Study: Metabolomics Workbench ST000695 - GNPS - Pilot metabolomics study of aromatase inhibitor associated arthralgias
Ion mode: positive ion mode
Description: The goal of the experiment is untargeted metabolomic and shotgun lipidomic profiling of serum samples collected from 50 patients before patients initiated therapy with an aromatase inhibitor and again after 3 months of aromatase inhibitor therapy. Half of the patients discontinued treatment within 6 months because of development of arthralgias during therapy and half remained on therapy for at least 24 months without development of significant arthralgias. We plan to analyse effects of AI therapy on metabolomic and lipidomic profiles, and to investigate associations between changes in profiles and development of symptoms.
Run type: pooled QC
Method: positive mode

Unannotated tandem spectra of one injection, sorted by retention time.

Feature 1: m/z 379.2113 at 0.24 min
214.9422: 1.00
362.2359: 0.53
326.2166: 0.47
149.0147: 0.39
274.9933: 0.30
232.9494: 0.25
258.9510: 0.21
256.9517: 0.21
258.9379: 0.14
308.2079: 0.12
172.9335: 0.12
258.9260: 0.12
276.9411: 0.09
274.9586: 0.09
256.9875: 0.04
98.9715: 0.04
276.9634: 0.04

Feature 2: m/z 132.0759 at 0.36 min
90.0507: 1.00
86.0926: 0.32
87.0541: 0.07
86.0563: 0.06
69.0683: 0.05
59.0700: 0.05
87.0737: 0.04
114.0568: 0.04
58.0629: 0.03
68.0489: 0.02

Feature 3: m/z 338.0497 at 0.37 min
179.0439: 1.00
177.0414: 0.75
265.0909: 0.54
144.1033: 0.34
71.0396: 0.24
90.0581: 0.09
164.0298: 0.04

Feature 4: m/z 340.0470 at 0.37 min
286.7660: 1.00
112.8980: 0.46
176.0681: 0.44
323.0928: 0.37
176.0081: 0.33
179.0424: 0.33
258.0724: 0.27
285.0555: 0.21
114.8916: 0.20
80.9525: 0.15
181.0417: 0.11
158.8752: 0.10
98.9215: 0.08
73.0336: 0.07
176.0610: 0.06
71.0362: 0.04

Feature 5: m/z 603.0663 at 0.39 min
294.8759: 1.00
112.8956: 0.95
292.8778: 0.66
270.8239: 0.44
275.0652: 0.42
422.8338: 0.39
114.8945: 0.39
268.8372: 0.39
218.9460: 0.29
502.8692: 0.29
116.8915: 0.26
280.8961: 0.26
278.9021: 0.26
272.8253: 0.25
561.8111: 0.24
136.9365: 0.23
504.8555: 0.23
500.8552: 0.23
438.8990: 0.21
269.0027: 0.21
262.9254: 0.21
296.8545: 0.18
520.8781: 0.17
504.6859: 0.17
462.9457: 0.16
438.9714: 0.16
246.7854: 0.16
234.9193: 0.16
307.0178: 0.13
304.7433: 0.13
284.9673: 0.13
264.9224: 0.12
260.9382: 0.12
254.8664: 0.12
138.9382: 0.12
520.8193: 0.12

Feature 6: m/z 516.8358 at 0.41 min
516.8422: 1.00
336.8922: 0.86
418.8792: 0.81
278.8961: 0.66
136.9410: 0.61
236.9130: 0.61
114.8910: 0.56
292.8807: 0.52
320.9267: 0.48
294.8685: 0.47
318.9203: 0.46
138.9373: 0.45
112.8970: 0.45
276.8982: 0.35
218.9471: 0.35
434.8395: 0.33
270.8337: 0.33
262.9219: 0.32
220.9373: 0.32
270.8206: 0.30
458.8771: 0.23
416.8972: 0.22
222.9893: 0.20
334.6868: 0.19
276.9187: 0.18
254.8652: 0.17
418.8510: 0.16
294.8876: 0.14
260.9268: 0.13
260.7604: 0.13
234.9139: 0.12
500.8679: 0.12
334.8857: 0.10
316.9151: 0.09
300.9525: 0.05
284.9673: 0.04

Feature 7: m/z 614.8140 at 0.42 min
614.8113: 1.00
294.8739: 0.56
516.8383: 0.46
292.8759: 0.41
516.8699: 0.40
236.9162: 0.40
434.8395: 0.33
336.8938: 0.32
114.8934: 0.32
318.9192: 0.31
450.8010: 0.30
112.8953: 0.29
316.9200: 0.29
136.9390: 0.26
532.8073: 0.24
138.9380: 0.22
456.8784: 0.20
418.8884: 0.19
320.9191: 0.19
234.9188: 0.19
334.8890: 0.17
450.9853: 0.16
218.9451: 0.16
514.8746: 0.16
270.8235: 0.15
276.9061: 0.14
220.9434: 0.13
270.8332: 0.13
418.8697: 0.11
268.8257: 0.11
532.8348: 0.10
474.8566: 0.09
516.6620: 0.09
278.8988: 0.08
300.9429: 0.08
538.8713: 0.08

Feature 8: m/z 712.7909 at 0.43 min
712.7927: 1.00
516.8676: 0.62
614.8435: 0.55
334.8904: 0.48
532.8074: 0.38
292.8777: 0.33
316.9167: 0.33
450.8065: 0.25
294.8703: 0.24
548.9606: 0.24
320.9060: 0.23
474.8694: 0.22
136.9406: 0.22
466.9551: 0.21
630.7900: 0.19
112.8969: 0.19
612.8430: 0.19
652.8299: 0.19
270.8252: 0.18
532.8389: 0.18
318.9232: 0.17
276.8970: 0.17
548.7913: 0.15
514.8756: 0.14
310.8455: 0.14
548.9260: 0.14
530.9803: 0.13
332.8905: 0.13
294.8868: 0.12
332.9051: 0.12
434.8464: 0.12
234.9198: 0.12
530.8226: 0.11
514.8474: 0.11
418.9034: 0.11
300.9449: 0.10

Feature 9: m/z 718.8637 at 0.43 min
718.8635: 1.00
292.8780: 0.49
456.8823: 0.42
554.8661: 0.36
538.8862: 0.36
300.9453: 0.30
316.9297: 0.26
620.8932: 0.25
276.9003: 0.24
562.9313: 0.18
112.8952: 0.18
218.9447: 0.15
136.9393: 0.12
440.8989: 0.11
522.9114: 0.11
636.8800: 0.11
496.9097: 0.11
234.9170: 0.09
332.8941: 0.09
398.9130: 0.09
480.9266: 0.07
522.7551: 0.07
676.8859: 0.06
374.8736: 0.06
522.7375: 0.05
464.9491: 0.05
464.9608: 0.05
440.9415: 0.05
318.9148: 0.05
572.8402: 0.05
562.9537: 0.05
472.8621: 0.04
448.8081: 0.04
414.8977: 0.04
688.8414: 0.04
578.8737: 0.03

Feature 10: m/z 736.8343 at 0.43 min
736.8372: 1.00
556.8506: 0.51
638.8581: 0.32
294.8735: 0.31
474.8581: 0.25
540.8763: 0.24
292.8797: 0.23
458.8858: 0.18
300.9458: 0.16
316.9189: 0.15
572.8477: 0.15
472.8530: 0.14
392.9082: 0.11
218.9404: 0.09
136.9389: 0.08
556.9493: 0.08
638.9029: 0.08
112.8997: 0.08
540.8974: 0.07
114.8942: 0.06
538.8666: 0.06
538.9221: 0.06
294.9312: 0.06
278.9020: 0.06
220.9444: 0.05
638.9612: 0.05
480.9314: 0.05
456.8818: 0.05
138.9380: 0.05
638.9476: 0.05
636.8427: 0.05
610.8504: 0.04
578.8652: 0.04
572.8205: 0.04
522.9247: 0.04
392.8479: 0.04

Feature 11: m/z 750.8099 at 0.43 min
750.8119: 1.00
292.8745: 0.81
472.8568: 0.53
570.8328: 0.48
554.8557: 0.47
316.9210: 0.30
496.8918: 0.25
652.8467: 0.23
456.8778: 0.21
112.8961: 0.16
300.9445: 0.14
332.8884: 0.14
136.9360: 0.13
308.8587: 0.12
578.9053: 0.11
570.8090: 0.11
586.8057: 0.11
472.8361: 0.10
218.9412: 0.10
562.9323: 0.10
488.8181: 0.09
234.9155: 0.09
414.9033: 0.08
488.8413: 0.07
652.8184: 0.07
390.8494: 0.06
276.9017: 0.06
276.9097: 0.06
398.9123: 0.04
509.3048: 0.04
480.9190: 0.04
398.9320: 0.04
374.8766: 0.03
374.8852: 0.03
293.0110: 0.02
210.8790: 0.02

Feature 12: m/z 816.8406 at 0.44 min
816.8461: 1.00
292.8747: 0.33
554.8560: 0.27
538.8879: 0.24
636.8649: 0.21
718.8738: 0.21
456.8809: 0.19
480.9293: 0.14
472.8525: 0.14
578.9020: 0.12
734.8289: 0.12
440.9028: 0.11
276.9021: 0.11
218.9430: 0.11
316.9247: 0.10
300.9423: 0.09
620.8961: 0.08
308.8473: 0.08
398.9229: 0.08
652.8348: 0.07
318.9257: 0.07
718.6841: 0.06
496.9001: 0.05
718.8405: 0.05
562.9153: 0.05
136.9406: 0.05
580.8992: 0.04
538.7108: 0.04
234.9176: 0.04
112.8959: 0.04
464.9491: 0.04
636.9602: 0.04
594.8751: 0.04
382.9539: 0.04
414.8945: 0.03
718.7874: 0.03

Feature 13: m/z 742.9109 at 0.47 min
742.9113: 1.00
300.9488: 0.63
562.9373: 0.52
480.9280: 0.47
316.9193: 0.40
578.8966: 0.33
398.9199: 0.29
218.9418: 0.23
464.9412: 0.23
644.9279: 0.22
660.9043: 0.20
464.9593: 0.19
136.9388: 0.15
496.8965: 0.14
546.9495: 0.14
234.9150: 0.12
562.9059: 0.10
448.8086: 0.09
546.9772: 0.08
284.9685: 0.08
578.9393: 0.07
382.9569: 0.06
202.9699: 0.05
448.9611: 0.05
283.0518: 0.04
547.0148: 0.04
546.7738: 0.04
308.8506: 0.04
382.9382: 0.03
307.0276: 0.03
112.9053: 0.03
292.8709: 0.02
292.8863: 0.02
562.7793: 0.01
546.7969: 0.01

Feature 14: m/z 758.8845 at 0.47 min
758.8849: 1.00
578.9023: 0.76
316.9229: 0.53
300.9458: 0.32
496.9010: 0.27
480.9207: 0.27
660.8982: 0.26
562.9215: 0.23
218.9427: 0.21
480.9383: 0.15
414.8940: 0.15
562.9490: 0.14
398.9230: 0.14
136.9397: 0.11
594.8842: 0.11
464.9553: 0.09
234.9151: 0.08
292.8859: 0.07
382.9569: 0.05
284.9718: 0.05
660.9450: 0.04
676.8693: 0.03
661.0422: 0.03
184.0728: 0.03
332.8911: 0.03
496.9292: 0.02

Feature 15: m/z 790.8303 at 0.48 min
790.8386: 1.00
316.9223: 0.90
610.8555: 0.87
594.8766: 0.84
332.8934: 0.48
414.8948: 0.46
234.9190: 0.44
496.8954: 0.42
512.8773: 0.38
692.8635: 0.33
218.9457: 0.22
512.8574: 0.20
398.9299: 0.16
741.4477: 0.15
300.9431: 0.13
610.7764: 0.11
692.8315: 0.11
610.7886: 0.07
316.8508: 0.05
136.9403: 0.04
218.9664: 0.04
496.9307: 0.03
692.7539: 0.02
626.8185: 0.02

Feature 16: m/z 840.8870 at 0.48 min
840.8885: 1.00
480.9229: 0.52
316.9185: 0.36
562.9320: 0.35
660.9119: 0.35
300.9461: 0.33
644.9489: 0.28
464.9547: 0.24
496.8994: 0.24
742.9072: 0.21
578.9023: 0.20
398.9215: 0.20
218.9429: 0.15
676.8647: 0.12
676.8965: 0.12
660.9400: 0.11
414.8940: 0.09
546.9722: 0.08
780.7751: 0.07
742.7380: 0.06
136.9376: 0.06
292.8730: 0.05
234.9130: 0.05
758.8609: 0.05
758.8839: 0.05
742.9431: 0.05
382.9514: 0.05
332.8945: 0.04
570.8501: 0.04
202.9868: 0.03
758.9056: 0.03
317.0669: 0.03
308.8522: 0.03
645.0634: 0.03
594.8856: 0.03
547.0395: 0.03

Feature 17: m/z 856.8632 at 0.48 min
758.8952: 1.00
316.9203: 0.94
578.9005: 0.92
856.8668: 0.91
676.8818: 0.76
480.9242: 0.73
496.8952: 0.70
660.8931: 0.68
562.9276: 0.52
300.9547: 0.35
218.9428: 0.34
578.9374: 0.30
758.9312: 0.26
807.4745: 0.24
398.9212: 0.23
234.9170: 0.23
594.8871: 0.23
660.9216: 0.22
594.8640: 0.18
796.7803: 0.18
692.7558: 0.16
660.8191: 0.16
398.9466: 0.12
414.8976: 0.12
136.9398: 0.11
292.8695: 0.11
300.9392: 0.10
332.8949: 0.10
807.9178: 0.09
332.9064: 0.06
600.8677: 0.04
382.9528: 0.03

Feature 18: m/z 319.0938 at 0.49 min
319.0943: 1.00
138.9380: 0.93
136.9402: 0.47
220.9422: 0.42
236.9148: 0.30
218.9429: 0.25
274.9106: 0.14
94.9309: 0.13
176.8813: 0.07
234.9128: 0.03
160.8943: 0.03
176.9295: 0.02

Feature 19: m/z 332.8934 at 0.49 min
136.9403: 1.00
234.9183: 0.77
332.8951: 0.24

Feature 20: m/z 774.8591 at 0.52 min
425.1316: 1.00
594.8799: 0.89
714.8546: 0.78
623.3600: 0.73
774.8629: 0.61
453.1717: 0.46
725.9439: 0.20
299.1484: 0.13

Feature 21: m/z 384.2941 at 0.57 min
367.2732: 1.00
384.2935: 0.62
133.0871: 0.14
203.1634: 0.11
159.1384: 0.11
117.0897: 0.09
101.0967: 0.07
302.1249: 0.07
200.0337: 0.05
349.2996: 0.05
173.1482: 0.05
59.0515: 0.04
219.1689: 0.04
105.0710: 0.04
307.2119: 0.03
81.0714: 0.03
145.1172: 0.02
136.9424: 0.02
121.0675: 0.02

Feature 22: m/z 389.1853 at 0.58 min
195.0341: 1.00
371.0579: 0.34
116.9678: 0.29
105.0693: 0.24
269.1183: 0.16
268.1318: 0.12
147.0703: 0.12
106.0746: 0.12
201.0560: 0.11
263.0247: 0.08
207.0200: 0.07
111.0428: 0.05
104.0579: 0.05
120.0533: 0.03

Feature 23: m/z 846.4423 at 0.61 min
415.2110: 1.00
432.2379: 0.41
846.4427: 0.16
119.0859: 0.12
281.1394: 0.08
135.0807: 0.04
397.2002: 0.02

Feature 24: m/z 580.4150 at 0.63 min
580.4182: 1.00
415.2156: 0.18
159.1367: 0.16
571.9034: 0.13
89.0629: 0.09
432.2331: 0.08
571.9233: 0.08
476.1478: 0.07
437.2001: 0.07
569.6403: 0.06
177.1095: 0.04
278.7121: 0.04
514.8453: 0.04
145.1230: 0.03
133.0863: 0.03
203.1657: 0.02
191.1282: 0.02
133.0980: 0.01
59.0509: 0.01

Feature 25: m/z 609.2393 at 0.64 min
195.0358: 1.00
609.2397: 0.36
116.9677: 0.07
134.9795: 0.02

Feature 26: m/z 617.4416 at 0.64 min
617.4482: 1.00
453.1682: 0.25
600.4333: 0.09
608.9218: 0.08
133.0863: 0.05
159.1376: 0.05
177.1091: 0.03
89.0599: 0.03
189.1544: 0.02
513.1911: 0.02
299.1431: 0.02
117.0882: 0.02
234.1734: 0.02
202.2193: 0.02
191.1297: 0.01
514.3411: 0.01
59.0518: 0.01
203.1664: 0.01
437.1878: 0.01
437.2045: 0.01
235.1528: 0.01
416.2588: 0.01
145.1274: 0.01
175.1319: 0.01
322.7286: 0.01
103.0755: 0.01
271.6978: 0.01
203.0863: 0.01
437.3211: 0.01
415.2185: 0.01
415.2645: 0.01
297.1217: 0.01
129.0935: 0.01
60.0644: 0.01
57.0743: 0.01
101.0987: 0.01

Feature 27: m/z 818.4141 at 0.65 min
415.2112: 1.00
432.2379: 0.52
387.1809: 0.18
818.4127: 0.18
404.2040: 0.15
119.0849: 0.12
281.1392: 0.06
135.0810: 0.03
267.1252: 0.02

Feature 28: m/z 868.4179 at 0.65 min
453.1676: 1.00
454.1717: 0.96

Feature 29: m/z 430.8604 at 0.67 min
415.2120: 1.00
119.0843: 1.00
413.1992: 0.54
133.0628: 0.41
135.0843: 0.32
297.1322: 0.21
414.1938: 0.16
279.1234: 0.11
107.0818: 0.10
281.1444: 0.09
422.2463: 0.08
413.1720: 0.08
133.0789: 0.08
415.2328: 0.05
412.2817: 0.05
216.1217: 0.04
147.0652: 0.03
59.0542: 0.03

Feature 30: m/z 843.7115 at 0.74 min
453.1700: 1.00
457.1750: 0.33
416.2133: 0.21
455.1771: 0.19
456.1836: 0.16
415.2087: 0.15
145.1229: 0.13
429.1986: 0.12
455.1652: 0.12
429.1689: 0.12
454.1697: 0.09
437.1875: 0.09
159.1375: 0.08
432.2389: 0.08
429.3082: 0.08
456.1532: 0.07
437.2148: 0.07
133.0869: 0.06
473.2735: 0.05
433.2253: 0.05
427.1514: 0.05
427.2827: 0.05
426.2360: 0.05
393.2943: 0.05
191.1339: 0.05
189.1537: 0.04
161.1219: 0.04
177.1079: 0.04
428.2445: 0.04
89.0602: 0.04
429.2582: 0.04
428.3062: 0.04
